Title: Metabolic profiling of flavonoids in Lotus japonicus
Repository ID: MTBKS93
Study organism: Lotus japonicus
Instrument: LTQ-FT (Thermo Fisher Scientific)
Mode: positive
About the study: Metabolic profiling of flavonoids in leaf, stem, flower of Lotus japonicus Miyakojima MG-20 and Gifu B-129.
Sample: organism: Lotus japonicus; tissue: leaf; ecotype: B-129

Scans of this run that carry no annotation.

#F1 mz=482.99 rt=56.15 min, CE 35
459.51:65 457.52:87 442.91:116 441.94:682 440.98:225 439.96:999

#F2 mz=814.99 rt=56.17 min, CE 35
619.12:41 534.04:137 533.25:50 531.91:141 455.20:60 442.00:190 440.97:108 439.94:832 439.30:227 437.94:999 346.03:136 343.84:212 242.14:84

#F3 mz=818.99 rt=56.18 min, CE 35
536.03:112 533.93:142 459.58:56 444.11:107 443.01:133 442.00:736 441.10:244 439.96:999 437.97:145 348.07:146 345.99:155 343.92:64 244.07:52 242.04:50

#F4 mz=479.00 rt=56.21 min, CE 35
455.53:75 438.96:101 438.06:999

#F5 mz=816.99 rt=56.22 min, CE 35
619.13:68 535.94:65 533.95:130 531.95:63 457.47:65 442.96:49 441.96:358 440.96:157 439.98:999 438.89:64 437.92:433 346.00:120 344.01:101 242.17:71

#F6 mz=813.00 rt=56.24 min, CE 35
802.96:158 802.33:166 794.06:56 789.02:55 738.59:55 737.61:474 736.75:379 723.54:62 722.86:55 680.89:136 680.12:122 666.73:98 617.05:51 534.14:53 531.96:104 456.09:47 455.23:42 440.04:445 438.92:115 437.93:999 346.07:55 344.05:147 242.27:102

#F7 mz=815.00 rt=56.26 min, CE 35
619.00:131 616.90:62 535.91:43 533.91:187 532.01:172 457.55:91 456.07:58 441.99:247 441.15:106 439.99:999 438.82:156 437.95:960 346.09:172 344.06:147 342.04:56 242.11:96

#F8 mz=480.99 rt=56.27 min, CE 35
457.56:102 440.99:184 440.01:999 439.19:198 437.98:91

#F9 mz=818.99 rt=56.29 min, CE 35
621.16:66 619.10:75 535.96:172 534.99:68 534.02:153 459.65:52 457.23:45 443.94:145 442.89:134 441.94:981 441.03:256 439.98:999 439.14:67 438.10:197 348.03:162 346.04:149 343.97:75 244.18:55 242.06:117

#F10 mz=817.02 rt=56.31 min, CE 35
619.09:71 535.96:74 534.02:141 531.97:60 457.55:40 444.05:48 442.01:483 441.08:163 440.04:999 439.23:127 437.97:401 348.06:66 346.03:152 343.97:85 244.10:41 242.21:54

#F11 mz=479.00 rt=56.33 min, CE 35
455.54:86 438.97:167 437.94:999

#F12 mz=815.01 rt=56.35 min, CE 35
619.06:44 534.00:157 532.02:100 457.53:69 441.98:234 440.99:110 439.97:999 438.94:150 437.97:723 348.03:65 346.05:142 343.83:239 244.14:47 242.08:68

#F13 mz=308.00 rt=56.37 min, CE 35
280.97:128 280.00:999 266.93:90 265.94:689 245.07:279 244.04:861 238.02:40 209.13:105 208.00:51 202.03:282 175.00:85

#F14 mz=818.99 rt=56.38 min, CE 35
621.05:50 619.14:62 536.99:42 535.87:127 534.82:43 533.90:163 459.78:44 459.01:44 443.98:172 442.96:115 441.95:776 440.98:159 439.97:999 437.89:181 348.09:124 346.01:189 343.97:48 244.08:54 242.10:63

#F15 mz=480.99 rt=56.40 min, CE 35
457.56:91 440.97:181 440.02:999 439.18:176 438.05:172

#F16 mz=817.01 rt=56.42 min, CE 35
619.05:41 533.98:113 531.99:55 457.65:51 442.01:213 441.03:123 440.13:999 439.44:129 438.19:408 346.18:125 344.12:92 242.29:48

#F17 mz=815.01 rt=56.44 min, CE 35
619.05:48 617.09:58 533.91:100 531.93:148 457.41:54 455.62:58 442.02:47 441.01:111 439.98:793 438.98:160 437.95:999 346.04:119 344.01:165 242.12:82

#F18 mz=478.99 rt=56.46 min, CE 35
455.49:103 438.94:170 437.94:999

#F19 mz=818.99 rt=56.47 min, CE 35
621.06:51 619.98:44 619.02:76 535.94:136 534.88:55 534.02:116 459.58:73 457.51:70 443.98:162 442.98:167 441.99:876 441.20:234 440.00:999 439.13:69 437.96:175 348.06:129 347.10:47 346.09:191 343.99:81 244.16:59 242.07:97

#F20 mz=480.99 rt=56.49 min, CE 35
457.62:80 441.00:165 439.96:999 438.99:129 438.01:248

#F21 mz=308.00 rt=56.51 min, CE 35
280.98:130 280.03:999 266.91:128 265.94:703 245.10:304 244.09:942 209.10:107 208.06:82 202.99:44 202.01:359 180.26:41 175.01:101

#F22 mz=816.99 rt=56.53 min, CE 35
619.02:45 534.00:162 532.06:64 457.40:71 442.96:44 441.97:299 441.00:159 440.04:999 439.18:136 438.02:486 348.07:53 346.05:152 344.03:106 242.11:74

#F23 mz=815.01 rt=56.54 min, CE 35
619.21:55 617.22:62 533.95:137 532.99:48 531.97:124 457.59:84 455.63:44 441.98:222 440.97:123 439.94:999 438.96:178 437.92:867 346.07:171 345.10:43 344.03:173 242.12:82

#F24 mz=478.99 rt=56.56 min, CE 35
455.63:76 438.98:157 438.00:999

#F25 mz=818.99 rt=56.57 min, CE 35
621.12:66 618.99:62 535.93:123 534.90:43 533.93:139 457.46:66 443.97:141 442.94:119 441.98:837 441.03:186 439.97:999 437.94:178 348.01:134 346.04:116 344.01:71 244.03:57 242.14:72

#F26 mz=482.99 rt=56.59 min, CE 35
459.62:46 457.66:72 443.00:96 441.92:586 440.94:193 440.01:999

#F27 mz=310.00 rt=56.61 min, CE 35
283.03:123 281.96:999 280.97:136 279.99:156 268.90:57 267.94:663 266.94:71 265.93:62 247.03:169 246.04:652 245.07:232 244.12:442 240.12:42 210.11:47 209.14:104 208.12:60 203.99:229 201.99:183 177.06:92 175.02:59

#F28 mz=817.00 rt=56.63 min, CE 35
619.16:49 536.04:67 533.94:119 531.92:46 457.51:45 444.04:41 441.97:499 441.06:195 440.04:999 439.05:93 438.00:390 348.04:47 346.00:133 344.03:83 242.12:99

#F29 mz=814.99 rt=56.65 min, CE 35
619.21:60 534.06:105 531.93:105 457.04:45 455.43:60 441.92:169 441.00:126 440.00:999 438.99:148 438.03:788 345.98:123 343.99:177 242.17:80

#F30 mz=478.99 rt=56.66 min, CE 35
455.57:86 438.96:155 437.93:999

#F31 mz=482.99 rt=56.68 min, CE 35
459.62:51 457.52:92 442.93:120 441.95:728 440.96:253 440.05:999

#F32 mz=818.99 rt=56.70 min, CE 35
621.05:67 619.00:59 535.98:115 533.93:138 459.56:51 457.49:61 443.94:151 442.95:154 441.95:826 440.95:193 440.02:999 439.31:89 437.98:193 347.95:141 345.98:196 343.99:57 244.12:60 242.12:73

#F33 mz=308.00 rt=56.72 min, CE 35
281.04:110 279.95:999 266.96:94 265.92:721 245.08:285 244.06:960 237.99:56 223.03:45 216.22:45 209.19:76 208.08:94 201.95:391 175.14:117

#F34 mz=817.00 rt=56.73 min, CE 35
619.13:58 535.96:56 533.97:147 531.88:50 457.54:45 443.07:46 441.97:369 440.95:162 439.99:999 438.99:82 437.97:412 346.03:159 344.03:83 242.04:72

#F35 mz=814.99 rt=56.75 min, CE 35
619.14:66 617.18:58 534.04:124 531.91:144 457.46:63 455.66:68 441.97:187 441.02:80 439.95:999 438.93:162 437.92:968 346.11:149 344.07:167 242.04:78

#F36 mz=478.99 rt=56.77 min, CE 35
455.56:78 438.98:169 437.98:999

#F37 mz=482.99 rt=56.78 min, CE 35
459.50:94 457.69:53 442.92:159 441.94:999 440.97:332 440.01:741

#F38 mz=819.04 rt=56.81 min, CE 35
621.07:43 536.04:102 535.11:45 533.94:80 443.96:177 442.98:162 441.92:896 440.99:231 440.04:999 439.09:49 438.05:198 348.05:91 346.03:122 344.03:81 244.19:58 242.04:78

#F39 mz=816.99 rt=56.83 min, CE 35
619.19:73 535.99:47 534.02:115 532.04:80 443.97:40 442.99:42 441.95:387 441.13:193 440.02:999 439.22:134 438.00:389 347.97:69 345.99:126 343.98:69 242.19:81

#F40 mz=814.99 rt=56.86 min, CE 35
621.07:45 619.26:89 534.00:141 532.98:41 532.08:82 455.43:118 441.94:230 440.91:99 439.97:999 439.15:129 438.01:946 348.12:40 346.12:158 343.95:131 259.83:45 244.16:60 242.18:101

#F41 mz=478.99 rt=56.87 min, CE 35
455.53:89 439.00:163 437.99:999

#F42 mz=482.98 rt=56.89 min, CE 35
459.46:64 457.52:82 442.94:108 441.94:676 441.00:213 440.05:999

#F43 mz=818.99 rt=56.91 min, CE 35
619.08:50 536.06:137 533.88:146 457.62:63 444.02:174 442.99:148 441.99:820 441.06:183 439.99:999 438.98:60 437.99:165 348.07:141 346.07:149 344.01:75 244.05:60 242.18:78

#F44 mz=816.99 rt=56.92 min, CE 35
619.05:52 536.05:63 533.96:81 459.20:58 457.52:88 443.97:42 443.01:58 442.00:497 441.05:161 440.10:999 439.22:147 437.97:280 347.94:92 345.96:108 344.07:85 244.24:61 242.16:79

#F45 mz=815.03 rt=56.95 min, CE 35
621.17:48 535.96:47 533.99:159 533.05:45 531.98:80 457.55:85 442.05:253 441.08:63 439.97:999 438.82:110 437.97:645 345.80:158 344.11:166 343.49:59 241.97:93

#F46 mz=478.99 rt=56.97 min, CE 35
455.48:89 438.99:154 437.98:999

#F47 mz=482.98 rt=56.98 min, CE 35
459.64:49 457.49:75 442.99:88 441.97:624 440.98:207 440.05:999

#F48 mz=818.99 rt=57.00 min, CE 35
621.07:49 619.10:56 535.98:137 534.94:43 533.96:149 457.68:65 444.00:106 442.94:140 441.94:817 440.98:188 439.98:999 439.15:68 438.01:227 348.03:120 345.97:194 343.99:73 244.14:45 242.12:69
